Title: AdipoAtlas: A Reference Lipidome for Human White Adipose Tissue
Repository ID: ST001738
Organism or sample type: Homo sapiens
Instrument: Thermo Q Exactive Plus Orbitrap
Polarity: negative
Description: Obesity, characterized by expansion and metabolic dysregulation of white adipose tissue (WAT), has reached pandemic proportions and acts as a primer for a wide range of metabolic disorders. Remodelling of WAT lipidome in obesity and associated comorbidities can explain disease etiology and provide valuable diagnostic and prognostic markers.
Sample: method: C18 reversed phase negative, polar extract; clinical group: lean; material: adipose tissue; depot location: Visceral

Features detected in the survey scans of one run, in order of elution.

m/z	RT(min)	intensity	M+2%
849.643	20.07	3.6e4	-
1078.753	20.07	3.5e4	-
874.666	20.07	3.2e4	-
127.040	20.08	3.2e4	-
927.669	20.11	1.9e5	-
792.612	20.11	1.1e5	-
915.634	20.11	7.2e4	-
861.688	20.11	3.9e4	-
909.637	20.11	3.4e4	-
134.865	20.12	7.3e5	-
819.631	20.12	5.9e4	-
848.649	20.12	5.8e4	-
798.653	20.14	5.2e4	-
226.966	20.15	2.2e5	-
750.544	20.16	1.6e5	12
664.588	20.17	8.7e5	11
700.528	20.17	1.4e5	-
968.711	20.18	1.0e5	25
654.560	20.18	7.9e4	-
1129.624	20.18	6.7e4	-
854.672	20.19	2.8e5	-
918.695	20.19	4.8e4	-
916.637	20.19	3.6e4	-
1123.607	20.19	3.4e4	-
134.865	20.20	7.7e5	-
922.660	20.20	3.5e4	-
856.679	20.22	4.7e4	-
844.644	20.22	3.3e4	-
115.021	20.27	7.3e4	-
134.865	20.28	7.4e5	-
226.966	20.28	2.6e5	-
636.593	20.28	1.7e5	9
134.865	20.35	7.3e5	-
899.647	20.35	7.2e5	13
967.634	20.35	2.6e5	-
726.544	20.35	1.2e5	-
821.631	20.35	8.3e4	25
1036.625	20.35	6.7e4	-
944.711	20.35	6.5e4	27
710.630	20.35	5.9e4	-
662.609	20.35	4.9e4	-
961.617	20.35	4.3e4	-
889.618	20.35	3.9e4	-
772.586	20.35	3.6e4	-
861.642	20.35	3.5e4	-
771.635	20.36	6.9e4	-
678.604	20.38	1.8e5	-
969.640	20.38	3.8e4	-
772.638	20.41	3.9e4	-
828.657	20.42	3.2e5	15
679.607	20.42	7.4e4	-
896.644	20.42	5.0e4	-
860.638	20.46	6.4e4	-
134.865	20.47	7.9e5	-
1035.622	20.48	1.0e5	-
1103.609	20.48	6.2e4	-
704.620	20.48	5.6e4	-
640.589	20.48	3.8e4	-
1171.596	20.48	3.3e4	-
239.060	20.49	4.2e4	-
834.624	20.52	3.3e4	-
134.865	20.55	9.0e5	-
1092.769	20.55	4.1e4	-
684.615	20.55	3.3e4	-
160.976	20.57	1.5e5	-
160.976	20.59	1.6e5	-
859.691	20.60	1.8e5	-
652.589	20.60	1.5e5	12
668.593	20.60	8.0e4	-
744.555	20.60	5.4e4	-
666.596	20.62	2.7e5	-
694.617	20.62	5.1e4	-
720.632	20.62	3.6e4	-
134.866	20.64	3.2e5	-
669.597	20.64	4.1e4	-
134.865	20.67	9.6e5	-
693.614	20.67	8.3e4	-
678.604	20.68	4.0e5	12
871.691	20.68	1.2e5	-
668.575	20.68	8.9e4	-
134.865	20.71	1.0e6	-
939.678	20.73	3.2e4	-
872.694	20.74	6.6e4	-
134.865	20.78	1.0e6	-
160.976	20.78	1.5e5	-
624.593	20.78	1.1e5	-
640.580	20.79	3.5e5	35
667.599	20.79	1.3e5	-
711.558	20.79	7.4e4	-
160.976	20.82	1.4e5	-
668.604	20.82	5.2e4	-
160.976	20.85	1.5e5	-
248.900	20.86	3.6e4	-
901.663	20.86	3.4e4	-
834.679	20.87	7.6e4	-
288.936	20.88	5.6e4	-
785.651	20.88	3.4e4	-
1180.793	20.88	3.4e4	-
756.591	20.90	7.1e4	-
646.612	20.90	3.4e4	-
910.660	20.90	3.2e4	-
843.676	20.91	6.7e4	-
134.865	20.91	9.8e5	-
682.591	20.92	4.6e5	30
760.607	20.92	5.4e4	-
709.610	20.93	1.6e5	-
842.672	20.93	1.4e5	-
718.616	20.93	6.1e4	-
1050.640	20.93	5.7e4	-
915.669	20.93	5.4e4	-
806.596	20.93	3.4e4	-
160.976	20.98	1.4e5	-
913.663	20.99	3.4e5	-
981.650	20.99	1.9e5	15
1106.784	20.99	1.1e5	18
1049.637	20.99	1.0e5	-
1117.624	20.99	6.1e4	22
835.646	20.99	3.7e4	-
1047.759	20.99	3.4e4	-
1185.611	20.99	3.4e4	-
112.987	21.01	4.4e4	-
160.976	21.07	1.6e5	-
690.640	21.10	6.3e4	-
656.575	21.10	3.3e5	29
728.560	21.10	7.2e4	-
440.889	21.10	7.1e4	-
1018.741	21.10	5.0e4	-
372.901	21.10	4.7e4	-
734.591	21.10	3.8e4	-
946.727	21.10	3.8e4	-
684.599	21.13	5.0e4	-
659.575	21.13	4.6e4	-
644.851	21.14	3.7e4	-
589.901	21.14	3.7e4	-
134.865	21.17	1.1e6	-
136.863	21.17	6.4e5	-
146.961	21.18	2.2e5	-
656.885	21.21	1.3e5	-
316.887	21.22	3.4e4	-
134.865	21.23	1.1e6	-
786.843	21.23	4.3e4	-
424.911	21.24	3.9e4	-
537.900	21.24	3.6e4	-
714.844	21.24	3.5e4	-
310.931	21.25	5.0e5	-
160.976	21.25	1.6e5	-
650.868	21.25	1.4e5	-
578.869	21.25	1.3e5	38
718.855	21.25	8.1e4	-
724.872	21.25	7.1e4	-
572.851	21.25	6.7e4	-
646.856	21.25	6.6e4	-
694.636	21.25	5.6e4	-
526.866	21.25	4.9e4	-
512.878	21.25	4.9e4	-
401.925	21.25	4.8e4	-
792.860	21.25	4.7e4	-
640.839	21.25	4.3e4	-
594.854	21.25	4.2e4	-
886.710	21.25	4.1e4	-
530.867	21.25	4.1e4	-
394.892	21.25	3.5e4	-
515.896	21.25	3.2e4	-
672.859	21.26	3.3e4	-
654.596	21.29	9.3e4	37
885.706	21.29	7.1e4	-
112.983	21.29	3.7e4	-
681.614	21.29	3.7e4	-
664.625	21.30	5.4e5	-
134.865	21.31	9.5e5	-
666.631	21.34	5.8e4	-
924.676	21.36	5.7e4	-
856.688	21.37	2.7e5	14
846.659	21.37	5.3e4	31
160.976	21.38	1.6e5	-
799.667	21.38	5.1e4	-
146.961	21.39	2.1e5	-
135.011	21.40	7.1e4	-
706.635	21.41	8.2e4	-
112.987	21.42	4.5e4	-
929.685	21.44	9.7e4	-
1131.640	21.44	7.9e4	-
849.662	21.44	6.6e4	31
1120.800	21.44	4.1e4	-
1064.656	21.45	9.0e4	-
1267.614	21.45	3.4e4	-
104.021	21.47	4.8e4	-
668.621	21.48	5.2e4	-
917.649	21.48	4.1e4	-
985.637	21.48	3.5e4	-
927.678	21.49	5.8e5	-
995.665	21.49	2.6e5	22
1063.653	21.49	1.3e5	-
1061.775	21.49	5.1e4	-
1132.643	21.49	5.0e4	-
1199.627	21.49	5.0e4	28
127.040	21.49	3.3e4	-
160.976	21.50	1.6e5	-
704.656	21.51	3.7e4	-
134.865	21.56	9.9e5	-
680.620	21.59	7.2e5	-
160.976	21.59	1.8e5	-
970.756	21.59	8.1e4	-
697.610	21.59	8.0e4	-
672.587	21.59	5.2e4	-
1062.778	21.60	3.2e4	-
205.014	21.62	3.4e4	-
158.978	21.63	1.1e6	-
134.865	21.63	9.9e5	-
670.591	21.63	1.7e5	-
682.626	21.63	8.8e4	-
265.875	21.64	5.2e4	-
134.865	21.67	1.0e6	-
695.630	21.74	9.2e4	-
678.640	21.76	9.7e5	11
652.625	21.76	9.3e4	-
256.955	21.76	6.2e4	-
134.865	21.77	1.0e6	-
668.612	21.77	2.1e5	30
696.634	21.77	4.1e4	-
136.862	21.78	2.0e5	-
263.877	21.79	9.6e4	-
692.656	21.80	9.0e4	-
172.958	21.80	8.1e4	-
508.876	21.80	7.0e4	-
116.928	21.80	7.0e4	-
1134.816	21.80	3.5e4	-
160.976	21.80	1.7e5	-
142.896	21.80	5.3e4	-
134.865	21.87	1.1e6	-
228.963	21.88	8.6e4	-
312.875	21.89	3.9e4	-
873.707	21.91	7.7e4	-
644.851	21.91	4.6e4	-
862.710	21.91	3.5e4	-
1075.790	21.92	7.5e4	-
160.935	21.92	4.3e4	-
462.880	21.92	4.0e4	-
138.860	21.93	1.3e5	-
394.892	21.94	3.5e4	-
155.874	21.97	8.5e4	-
1076.793	21.97	5.1e4	-
694.635	21.98	1.1e6	11
134.865	21.98	1.1e6	-
684.607	21.98	3.6e5	-
711.626	21.98	1.6e5	-
984.771	21.98	1.1e5	20
666.641	21.98	7.2e4	-
687.606	21.98	4.9e4	-
560.886	21.98	4.4e4	-
874.710	21.98	4.3e4	-
395.908	21.98	4.0e4	-
974.743	21.98	3.5e4	-
712.838	21.98	3.3e4	-
232.915	21.99	7.5e4	-
685.610	22.07	1.4e5	-
686.602	22.07	1.1e5	-
712.629	22.07	7.0e4	-
762.623	22.07	3.4e4	-
384.875	22.07	3.2e4	-
134.865	22.08	1.1e6	-
311.934	22.09	4.4e4	-
205.014	22.12	3.2e4	-
244.888	22.12	3.9e4	-
452.862	22.14	3.3e4	-
514.893	22.15	4.7e5	-
379.922	22.15	6.2e4	-
583.884	22.15	4.4e4	-
666.842	22.16	3.2e4	-
368.889	22.18	1.3e5	-
572.851	22.18	9.6e4	-
692.656	22.18	3.2e4	-
576.864	22.20	6.5e4	-
598.855	22.22	4.8e4	-
191.946	22.23	4.8e4	-
520.849	22.23	3.4e4	-
112.983	22.24	3.7e4	-
112.983	22.25	5.1e4	-
370.886	22.28	5.1e4	-
438.874	22.30	4.3e4	-
998.787	22.35	1.5e5	20
134.865	22.36	1.0e6	-
492.899	22.36	4.4e4	-
698.622	22.39	6.5e5	-
725.641	22.39	2.6e5	15
776.638	22.39	6.3e4	-
822.628	22.39	5.6e4	-
734.647	22.39	5.1e4	-
776.814	22.39	3.6e4	-
1089.805	22.39	3.5e4	-
134.865	22.41	1.0e6	-
662.644	22.42	3.3e4	-
699.626	22.44	2.7e5	-
700.618	22.44	1.8e5	-
160.976	22.44	1.8e5	-
458.879	22.45	7.7e4	-
582.881	22.48	3.3e5	-
708.826	22.48	5.1e4	-
854.830	22.48	4.7e4	-
506.861	22.48	4.2e4	-
718.855	22.49	1.2e5	-
134.865	22.50	1.1e6	-
526.866	22.50	6.7e4	-
136.872	22.50	3.4e4	-
302.899	22.50	3.4e4	-
160.976	22.51	1.7e5	-
158.978	22.52	1.1e6	-
680.656	22.52	4.2e4	-
504.864	22.53	1.2e5	-
640.839	22.53	6.9e4	-
112.988	22.53	6.3e4	-
390.881	22.53	3.4e4	-
396.891	22.57	3.9e4	-
436.877	22.61	1.0e5	-
298.887	22.61	7.6e4	-
786.843	22.62	7.7e4	-
447.909	22.62	4.9e4	-
515.896	22.62	4.9e4	-
716.840	22.62	3.4e4	-
820.740	22.63	3.6e4	-
146.966	22.65	1.0e5	-
364.877	22.65	7.2e4	-
156.981	22.65	4.2e4	-
1012.803	22.70	6.3e4	27
121.944	22.76	3.2e4	-
296.890	22.77	1.3e5	-
205.014	22.78	4.6e4	-
228.903	22.79	6.7e4	-
650.868	22.81	2.0e5	-
566.903	22.81	1.1e5	-
134.865	22.82	1.0e6	-
158.978	22.82	1.0e6	-
158.975	22.82	5.5e5	-
100.933	22.82	2.7e5	-
740.846	22.82	4.7e4	-
323.909	22.82	4.3e4	-
322.893	22.82	3.4e4	-
216.937	22.82	5.5e4	-
115.921	22.86	3.9e5	-
119.947	22.86	8.0e4	-
634.890	22.86	6.9e4	-
502.850	22.86	4.8e4	-
522.914	22.86	4.5e4	-
556.874	22.86	4.0e4	-
380.863	22.86	3.3e4	-
197.963	22.87	9.0e4	-
469.913	22.87	8.2e4	-
530.867	22.87	5.3e4	-
662.830	22.87	3.3e4	-
570.837	22.88	4.6e4	-
105.017	22.90	8.9e4	-
500.853	22.90	7.6e4	-
116.921	22.90	5.5e4	-
134.047	22.90	4.3e4	-
704.815	22.90	4.2e4	-
391.897	22.90	3.3e4	-
401.925	22.91	9.3e4	-
172.941	22.92	4.6e4	-
238.932	22.95	5.6e5	-
510.881	22.95	3.9e5	-
724.872	22.95	2.1e5	-
536.884	22.95	1.4e5	-
604.872	22.95	1.2e5	-
792.860	22.95	1.2e5	-
580.865	22.95	9.7e4	-
860.847	22.95	6.1e4	-
1026.819	22.95	5.3e4	34
594.854	22.95	5.2e4	-
226.963	22.95	4.5e4	-
662.842	22.95	3.6e4	-
527.871	22.95	3.5e4	-
134.865	22.96	9.3e5	-
588.898	22.96	7.8e5	-
578.869	22.96	2.8e5	-
928.835	22.96	4.0e4	-
181.976	22.96	3.9e4	-
574.848	22.96	3.4e4	-
420.900	22.99	3.5e4	-
448.850	22.99	3.2e4	-
159.975	23.02	7.7e4	-
589.901	23.03	8.6e4	-
672.859	23.06	6.8e4	-
444.891	23.09	1.4e5	-
782.831	23.09	8.2e4	-
568.840	23.09	6.8e4	-
204.017	23.09	4.5e4	-
638.824	23.09	3.3e4	-
714.844	23.10	1.2e5	-
205.014	23.10	5.4e4	-
605.888	23.10	5.0e4	-
702.878	23.11	3.9e4	-
190.888	23.11	3.2e4	-
648.853	23.13	5.7e4	-
458.868	23.14	4.7e4	-
101.934	23.17	3.8e4	-
158.978	23.20	1.0e6	-
434.862	23.21	5.0e4	-
848.771	23.22	1.0e5	16
822.756	23.22	6.9e4	-
838.742	23.22	4.2e4	-
